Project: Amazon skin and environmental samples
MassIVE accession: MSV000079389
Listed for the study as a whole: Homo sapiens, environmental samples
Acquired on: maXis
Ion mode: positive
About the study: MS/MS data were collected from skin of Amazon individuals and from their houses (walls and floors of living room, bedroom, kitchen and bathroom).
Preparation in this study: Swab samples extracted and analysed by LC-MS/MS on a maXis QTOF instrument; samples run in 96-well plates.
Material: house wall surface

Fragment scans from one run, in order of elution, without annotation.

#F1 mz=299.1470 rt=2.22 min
#mass/charge  intensity
101.060  29
107.052  27
109.100  38
143.114  31
153.090  67
185.076  40
204.097  29
223.097  28
267.059  26
279.153  36
281.145  33
283.166  31
297.130  27
299.150  100

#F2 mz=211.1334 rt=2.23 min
#mass/charge  intensity
84.962  56
109.037  58
119.091  61
133.102  69
135.084  74
149.027  56
151.113  77
153.089  71
155.069  100
167.071  81
169.124  74
170.061  98
191.156  61
193.122  74

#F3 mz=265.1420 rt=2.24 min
#mass/charge  intensity
99.045  100
107.070  54
109.062  81
143.079  64
156.049  50
159.121  47
166.084  49
167.111  53
198.061  62
231.134  79
245.085  48
247.131  50
249.147  59
254.057  51

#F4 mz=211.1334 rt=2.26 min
#mass/charge  intensity
94.076  49
96.086  89
99.041  82
107.051  89
118.943  51
135.018  46
135.080  87
151.151  52
153.092  52
154.101  54
167.070  68
175.111  64
194.127  70
211.135  100

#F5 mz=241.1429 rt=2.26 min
#mass/charge  intensity
99.043  100
111.043  62
125.100  61
127.080  62
143.106  82
147.080  83
154.096  63
171.118  60
181.053  100
183.100  65
195.068  76
207.136  75
214.094  69
223.091  79

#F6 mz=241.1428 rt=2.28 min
#mass/charge  intensity
99.043  79
120.086  39
153.095  53
163.071  39
164.112  45
165.089  63
167.106  39
181.086  46
183.061  43
206.130  42
207.137  52
223.138  57
225.147  66
241.141  100

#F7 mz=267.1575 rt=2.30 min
#mass/charge  intensity
98.998  6
99.041  7
109.109  8
133.105  10
137.060  10
149.131  6
167.107  7
189.085  7
191.104  9
231.138  7
248.137  7
249.109  9
249.146  23
267.156  100

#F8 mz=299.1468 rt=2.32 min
#mass/charge  intensity
89.061  51
167.073  31
203.070  29
239.238  34
240.096  20
247.162  23
257.250  54
263.120  20
268.076  39
280.142  23
282.166  24
283.175  61
297.166  34
299.148  100

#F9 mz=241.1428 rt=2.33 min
#mass/charge  intensity
99.044  52
135.084  22
143.110  22
161.133  27
167.070  23
172.100  22
189.090  26
197.033  31
205.125  21
207.137  22
211.094  25
223.095  26
223.129  49
241.140  100

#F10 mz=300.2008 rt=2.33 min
#mass/charge  intensity
89.061  26
133.086  46
134.086  20
136.087  20
137.062  34
161.068  31
173.061  22
225.111  29
257.244  23
281.142  23
283.177  100
284.198  29
285.130  27
298.141  20

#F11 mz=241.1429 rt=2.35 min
#mass/charge  intensity
99.044  44
121.063  31
123.083  66
133.103  34
138.063  30
163.113  37
181.046  34
181.084  33
183.101  33
207.106  40
207.134  34
223.092  48
223.131  42
241.141  100

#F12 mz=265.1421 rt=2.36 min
#mass/charge  intensity
151.112  18
159.046  18
161.092  19
164.056  21
180.079  19
191.106  36
195.036  19
199.070  17
223.094  29
229.066  20
239.158  17
247.143  23
247.215  17
265.141  100

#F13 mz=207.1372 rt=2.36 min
#mass/charge  intensity
99.047  46
121.064  75
137.098  51
143.106  53
151.115  48
161.096  47
165.054  71
165.089  75
165.125  54
170.092  54
171.116  49
178.092  54
179.142  55
207.135  100

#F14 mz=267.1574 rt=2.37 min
#mass/charge  intensity
105.068  13
115.073  12
149.095  21
158.039  15
161.093  12
167.106  13
178.132  12
190.138  15
205.083  17
207.012  12
238.786  12
249.106  15
249.149  26
267.157  100

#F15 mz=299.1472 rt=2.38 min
#mass/charge  intensity
95.085  58
104.041  46
127.112  41
174.108  42
213.037  42
223.102  61
229.075  42
245.108  51
257.251  49
259.069  47
275.258  59
277.087  42
283.178  86
299.150  100

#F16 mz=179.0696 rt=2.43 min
#mass/charge  intensity
81.073  35
85.066  32
99.050  37
105.072  38
129.056  37
133.056  35
143.052  39
143.106  34
147.039  32
159.061  31
160.075  52
163.082  34
176.052  36
179.069  100

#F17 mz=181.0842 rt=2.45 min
#mass/charge  intensity
95.089  36
99.045  22
107.085  31
121.102  19
123.079  36
125.096  19
135.082  25
140.963  24
155.068  36
156.138  19
161.012  19
163.076  31
164.085  19
181.085  100

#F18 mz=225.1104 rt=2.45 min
#mass/charge  intensity
99.044  24
107.083  19
109.058  17
109.106  17
123.083  18
133.105  19
142.108  21
142.955  17
149.098  19
162.100  20
201.072  28
207.135  52
208.147  20
225.107  100

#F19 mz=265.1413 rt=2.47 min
#mass/charge  intensity
99.045  34
109.100  20
149.095  20
152.066  21
157.071  20
167.110  33
171.066  20
175.075  24
194.072  22
240.081  40
249.108  29
249.147  50
261.077  20
265.142  100

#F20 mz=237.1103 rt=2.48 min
#mass/charge  intensity
99.083  27
107.047  26
154.056  35
167.021  27
168.050  30
181.092  35
182.913  28
206.035  39
214.071  31
215.090  31
217.115  28
218.183  30
221.119  27
237.112  100

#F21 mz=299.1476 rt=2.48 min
#mass/charge  intensity
107.050  59
111.050  83
114.089  61
127.078  70
156.101  61
165.094  78
177.053  75
209.078  82
209.111  68
213.050  72
257.249  90
259.059  69
263.123  73
299.145  100

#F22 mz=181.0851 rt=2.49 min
#mass/charge  intensity
91.054  25
99.043  23
109.062  24
117.071  27
123.077  28
130.042  26
135.041  20
135.081  39
141.090  19
141.960  36
163.004  24
164.070  36
165.091  56
181.084  100

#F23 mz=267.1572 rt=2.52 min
#mass/charge  intensity
99.044  10
149.026  11
163.065  12
189.078  10
199.061  11
207.095  22
208.105  9
209.117  13
215.058  10
239.113  9
249.112  10
249.147  17
252.144  10
267.156  100

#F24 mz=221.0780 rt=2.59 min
#mass/charge  intensity
106.069  20
113.022  20
129.087  24
130.081  21
138.044  20
140.042  16
174.970  17
179.104  20
185.116  18
199.120  22
203.095  24
204.143  17
205.143  18
221.081  100

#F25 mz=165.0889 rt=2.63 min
#mass/charge  intensity
84.958  18
97.100  20
105.070  15
109.064  16
119.086  14
121.099  15
123.077  17
124.082  27
131.085  12
133.067  29
148.041  18
154.019  15
156.962  16
165.091  100

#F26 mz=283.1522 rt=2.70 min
#mass/charge  intensity
99.043  15
149.093  9
167.102  8
181.046  9
183.100  12
193.082  11
197.083  9
205.120  13
241.046  8
247.133  20
265.141  17
266.147  8
281.143  8
283.152  100

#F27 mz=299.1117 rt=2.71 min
#mass/charge  intensity
95.085  69
149.056  53
152.061  45
155.072  47
182.064  49
194.057  53
197.083  57
209.077  100
229.156  50
251.086  63
268.070  73
277.079  46
281.095  46
281.139  69

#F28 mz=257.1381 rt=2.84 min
#mass/charge  intensity
95.047  32
105.070  38
111.081  32
133.066  100
137.060  85
138.062  36
165.091  73
181.084  39
183.101  68
184.105  29
205.123  35
209.123  26
239.127  36
257.136  62

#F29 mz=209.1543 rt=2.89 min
#mass/charge  intensity
85.066  23
105.068  33
107.048  48
109.103  31
119.083  24
127.076  29
149.060  26
149.095  32
153.088  22
191.071  28
191.101  26
191.143  25
193.124  31
209.152  100

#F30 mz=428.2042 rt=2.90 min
#mass/charge  intensity
104.107  13
167.108  11
174.146  9
183.100  9
184.073  100
185.074  12
187.107  9
193.084  9
251.123  10
265.143  44
267.163  11
268.154  9
409.222  10
428.204  91

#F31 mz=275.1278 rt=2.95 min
#mass/charge  intensity
89.060  58
111.083  100
125.096  77
135.075  91
149.095  87
171.113  59
173.063  93
215.074  62
215.105  68
215.125  81
223.131  56
231.097  95
239.105  63
241.143  62

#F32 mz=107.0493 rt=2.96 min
#mass/charge  intensity
106.046  5
107.050  100
107.084  26
107.408  2

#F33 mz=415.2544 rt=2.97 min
#mass/charge  intensity
89.060  61
99.049  57
133.083  100
155.109  64
167.071  66
177.110  99
181.057  59
184.073  48
237.109  59
300.141  69
321.669  46
396.236  48
413.212  55
415.252  81

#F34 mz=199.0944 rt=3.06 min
#mass/charge  intensity
107.084  26
111.039  32
111.079  27
113.058  26
121.100  28
139.077  54
140.052  60
141.092  65
153.130  51
180.115  29
181.087  43
181.122  59
183.148  32
199.097  100

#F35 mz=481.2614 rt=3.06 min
#mass/charge  intensity
137.061  11
153.127  10
181.050  17
205.085  13
207.100  9
209.119  9
265.139  24
266.140  10
267.155  100
281.140  12
303.128  14
343.099  10
479.254  11
481.257  52

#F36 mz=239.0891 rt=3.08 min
#mass/charge  intensity
95.046  10
99.045  11
109.063  8
123.083  9
129.058  12
153.093  14
175.075  8
190.096  11
192.056  8
220.104  10
221.114  14
221.157  10
223.135  16
239.090  100

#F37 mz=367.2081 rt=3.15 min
#mass/charge  intensity
97.030  18
111.046  20
143.104  19
149.097  20
183.100  36
218.127  43
223.095  25
236.140  100
247.084  21
315.201  25
331.200  25
365.159  41
365.195  31
367.209  95

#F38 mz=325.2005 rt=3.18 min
#mass/charge  intensity
107.050  40
137.058  35
137.096  41
153.093  57
163.078  32
171.074  47
225.093  28
263.130  31
267.159  32
291.196  48
307.156  31
308.156  33
323.145  95
325.202  100

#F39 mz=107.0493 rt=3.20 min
#mass/charge  intensity
107.049  100
107.085  18
107.340  3

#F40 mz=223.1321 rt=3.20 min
#mass/charge  intensity
107.085  28
127.072  25
133.099  22
137.063  27
141.090  25
149.097  25
161.097  25
163.109  30
165.091  27
165.126  19
181.122  21
205.080  27
207.136  80
223.130  100

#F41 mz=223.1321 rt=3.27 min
#mass/charge  intensity
105.070  30
109.062  19
139.115  17
149.099  26
163.079  35
178.103  34
179.106  25
183.101  17
197.150  28
205.087  25
205.124  32
207.139  87
212.094  18
223.131  100

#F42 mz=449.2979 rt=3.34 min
#mass/charge  intensity
99.049  1
208.069  1
245.159  1
249.141  2
265.141  11
266.144  3
267.114  1
267.158  100
267.200  2
268.161  17
269.161  2
270.175  2
356.174  2
413.226  2

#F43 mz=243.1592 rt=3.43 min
#mass/charge  intensity
83.052  49
113.098  88
125.096  61
127.082  51
135.082  43
161.098  59
179.107  52
183.146  100
184.172  50
198.184  82
207.139  82
225.115  49
226.151  43
227.126  78

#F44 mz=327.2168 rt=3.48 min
#mass/charge  intensity
95.053  46
99.043  45
109.064  47
123.082  51
135.083  51
153.091  43
163.078  60
181.049  64
291.193  56
307.187  44
308.193  54
309.207  56
325.167  44
325.200  100

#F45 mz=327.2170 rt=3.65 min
#mass/charge  intensity
85.066  41
93.069  45
95.086  39
99.043  59
107.085  45
123.080  47
125.096  98
127.074  83
143.107  71
153.091  59
163.110  47
291.194  100
293.187  40
309.207  80

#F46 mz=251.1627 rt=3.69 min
#mass/charge  intensity
95.083  11
143.107  12
155.094  14
170.108  13
171.113  16
175.114  15
184.076  13
205.090  12
207.150  12
230.044  14
232.137  16
233.156  12
234.155  15
251.163  100

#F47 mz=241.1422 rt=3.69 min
#mass/charge  intensity
123.080  42
125.095  64
127.112  33
133.103  44
153.090  35
156.136  49
183.100  60
183.147  52
207.138  65
223.096  64
223.170  62
224.141  54
224.169  44
241.143  100

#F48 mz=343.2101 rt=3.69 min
#mass/charge  intensity
99.043  81
125.095  51
137.062  82
155.070  96
159.116  55
167.109  64
181.049  53
183.099  55
267.156  50
293.213  62
307.193  57
323.168  48
325.200  100
343.207  66

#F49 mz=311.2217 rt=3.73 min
#mass/charge  intensity
127.077  61
135.081  73
143.108  59
155.107  90
189.126  45
193.160  54
209.155  50
219.176  45
275.164  79
275.200  88
276.211  53
293.211  100
309.166  59
311.219  59

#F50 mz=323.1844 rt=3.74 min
#mass/charge  intensity
95.084  22
99.045  23
121.067  17
135.082  17
151.101  17
175.113  15
207.099  17
286.150  15
289.178  22
305.173  26
307.136  16
307.189  24
321.165  22
323.183  100

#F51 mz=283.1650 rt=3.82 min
#mass/charge  intensity
107.049  100
108.053  13
109.065  15
119.084  16
137.095  10
143.069  8
147.082  11
165.096  10
189.124  27
207.134  10
247.136  10
249.186  9
265.142  33
283.167  39

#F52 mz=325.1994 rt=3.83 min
#mass/charge  intensity
127.076  41
143.109  27
153.091  44
163.110  33
183.101  30
209.163  28
223.128  30
251.163  43
289.179  35
307.191  27
309.172  31
309.203  69
323.181  38
325.196  100

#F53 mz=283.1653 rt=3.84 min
#mass/charge  intensity
93.069  12
95.048  11
95.086  12
107.049  100
108.052  12
111.080  12
121.099  12
133.065  13
157.091  13
189.128  33
190.135  13
264.124  11
265.145  39
283.168  92

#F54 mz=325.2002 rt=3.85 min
#mass/charge  intensity
95.085  28
107.085  29
109.064  28
113.062  26
233.121  28
233.156  30
267.156  28
273.184  26
289.183  37
291.196  33
307.192  53
309.174  52
323.184  45
325.197  100

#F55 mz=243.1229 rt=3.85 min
#mass/charge  intensity
107.085  66
109.102  44
125.096  41
127.078  45
155.109  61
165.094  48
165.122  44
179.105  39
197.115  44
207.137  67
209.080  40
225.153  45
227.123  67
243.120  100

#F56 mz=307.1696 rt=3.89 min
#mass/charge  intensity
107.048  82
109.064  29
121.100  34
131.049  89
159.084  43
165.094  31
173.096  50
175.112  47
187.111  28
188.117  37
290.210  34
291.162  27
291.194  82
307.170  100

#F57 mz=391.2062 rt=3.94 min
#mass/charge  intensity
123.076  12
125.093  14
143.109  12
194.089  12
213.115  13
245.138  13
251.121  15
339.202  11
371.212  12
373.190  17
374.193  15
389.191  13
389.250  70
391.210  100

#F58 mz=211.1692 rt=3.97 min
#mass/charge  intensity
95.086  58
96.088  65
107.086  50
109.063  46
109.101  51
119.088  59
133.102  53
135.081  54
135.119  57
175.119  63
175.149  52
193.123  100
193.157  56
211.171  84

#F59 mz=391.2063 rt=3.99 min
#mass/charge  intensity
99.046  11
105.068  9
125.096  16
127.077  9
175.079  9
203.089  9
213.125  9
227.124  12
245.138  18
371.205  12
373.188  11
389.191  14
389.252  100
391.209  83

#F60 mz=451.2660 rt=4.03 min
#mass/charge  intensity
127.113  8
215.128  10
245.139  12
249.116  8
277.138  8
287.151  8
393.225  12
413.216  11
414.225  9
431.232  16
432.231  8
433.260  13
449.248  40
451.266  100
